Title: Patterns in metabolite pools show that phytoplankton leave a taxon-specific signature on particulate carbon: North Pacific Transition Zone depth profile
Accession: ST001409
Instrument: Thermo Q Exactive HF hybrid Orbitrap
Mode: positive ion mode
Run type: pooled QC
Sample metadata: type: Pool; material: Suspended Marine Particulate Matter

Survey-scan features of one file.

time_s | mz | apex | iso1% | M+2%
386 | 397.912 | 1.1e5 | - | -
386 | 181.108 | 7.7e4 | - | -
386 | 135.067 | 7.3e4 | - | -
386 | 156.102 | 7.0e4 | - | -
386 | 194.129 | 5.8e4 | - | -
386 | 394.189 | 5.3e4 | - | -
386 | 184.108 | 5.0e4 | - | -
386 | 110.080 | 5.0e4 | - | -
386 | 196.145 | 4.8e4 | - | -
386 | 240.123 | 4.6e4 | - | -
386 | 177.077 | 4.1e4 | - | -
386 | 193.002 | 4.0e4 | - | -
386 | 299.161 | 3.9e4 | - | -
386 | 398.607 | 3.9e4 | - | -
386 | 107.086 | 3.6e4 | - | -
386 | 284.295 | 3.6e4 | - | -
386 | 226.180 | 3.6e4 | - | -
387 | 399.912 | 1.1e5 | - | -
387 | 159.028 | 8.5e4 | - | -
387 | 138.043 | 6.8e4 | - | -
387 | 220.119 | 6.3e4 | - | -
387 | 105.074 | 4.8e4 | - | -
387 | 209.103 | 4.1e4 | - | -
387 | 184.097 | 3.7e4 | - | -
387 | 186.222 | 3.6e4 | - | -
387 | 161.096 | 3.6e4 | - | -
387 | 211.300 | 3.5e4 | - | -
387 | 115.095 | 3.1e4 | - | -
387 | 318.170 | 3.1e4 | - | -
388 | 154.061 | 3.5e4 | - | -
389 | 95.086 | 3.4e4 | - | -
389 | 211.144 | 5.8e4 | - | -
389 | 234.123 | 4.8e4 | - | -
389 | 204.124 | 4.5e4 | - | -
389 | 166.117 | 4.3e4 | - | -
389 | 187.097 | 3.7e4 | - | -
389 | 421.233 | 3.6e4 | - | -
389 | 148.039 | 3.4e4 | - | -
389 | 156.113 | 3.1e4 | - | -
390 | 139.098 | 5.4e4 | - | -
390 | 277.199 | 5.0e4 | - | -
390 | 219.124 | 4.5e4 | - | -
390 | 336.147 | 4.5e4 | - | -
390 | 272.150 | 4.4e4 | - | -
390 | 149.060 | 4.2e4 | - | -
390 | 356.938 | 4.1e4 | - | -
390 | 150.091 | 3.6e4 | - | -
390 | 64.065 | 3.3e4 | - | -
391 | 122.097 | 4.4e4 | - | -
392 | 105.066 | 5.4e4 | - | -
392 | 82.066 | 4.5e4 | - | -
392 | 183.113 | 3.9e4 | - | -
392 | 357.968 | 3.2e4 | - | -
393 | 170.129 | 4.4e4 | - | -
394 | 261.160 | 4.6e4 | - | -
394 | 111.075 | 3.6e4 | - | -
395 | 101.108 | 8.7e4 | - | -
395 | 112.060 | 5.0e4 | - | -
395 | 208.108 | 4.7e4 | - | -
395 | 634.271 | 4.2e4 | - | -
395 | 176.093 | 3.9e4 | - | -
396 | 213.094 | 1.5e5 | - | -
396 | 194.093 | 5.2e4 | - | -
396 | 398.606 | 5.0e4 | - | -
396 | 316.285 | 4.2e4 | - | -
397 | 153.077 | 1.1e5 | - | -
397 | 195.123 | 6.1e4 | - | -
397 | 774.222 | 5.1e4 | - | -
397 | 158.081 | 4.9e4 | - | -
397 | 113.048 | 4.9e4 | - | -
397 | 311.127 | 4.3e4 | - | -
397 | 152.118 | 4.2e4 | - | -
397 | 98.097 | 4.0e4 | - | -
397 | 288.145 | 3.8e4 | - | -
397 | 60.082 | 3.7e4 | - | -
397 | 121.076 | 3.4e4 | - | -
397 | 225.123 | 3.3e4 | - | -
398 | 455.189 | 1.9e5 | 24 | -
398 | 224.128 | 1.4e5 | - | -
398 | 150.066 | 6.1e4 | - | -
398 | 113.084 | 5.7e4 | - | -
398 | 244.264 | 4.1e4 | - | -
398 | 149.931 | 4.1e4 | - | -
398 | 194.104 | 3.5e4 | - | -
398 | 73.077 | 3.4e4 | - | -
398 | 97.065 | 3.0e4 | - | -
399 | 113.054 | 1.7e5 | - | -
399 | 352.047 | 7.4e4 | - | -
399 | 250.080 | 5.9e4 | - | -
399 | 114.055 | 4.4e4 | - | -
399 | 331.201 | 3.9e4 | - | -
399 | 100.051 | 3.6e4 | - | -
399 | 62.982 | 3.2e4 | - | -
399 | 221.129 | 3.1e4 | - | -
399 | 256.300 | 4.8e4 | - | -
399 | 135.092 | 4.1e4 | - | -
399 | 154.086 | 3.8e4 | - | -
399 | 94.040 | 3.3e4 | - | -
401 | 168.150 | 9.6e4 | - | -
401 | 124.112 | 5.7e4 | - | -
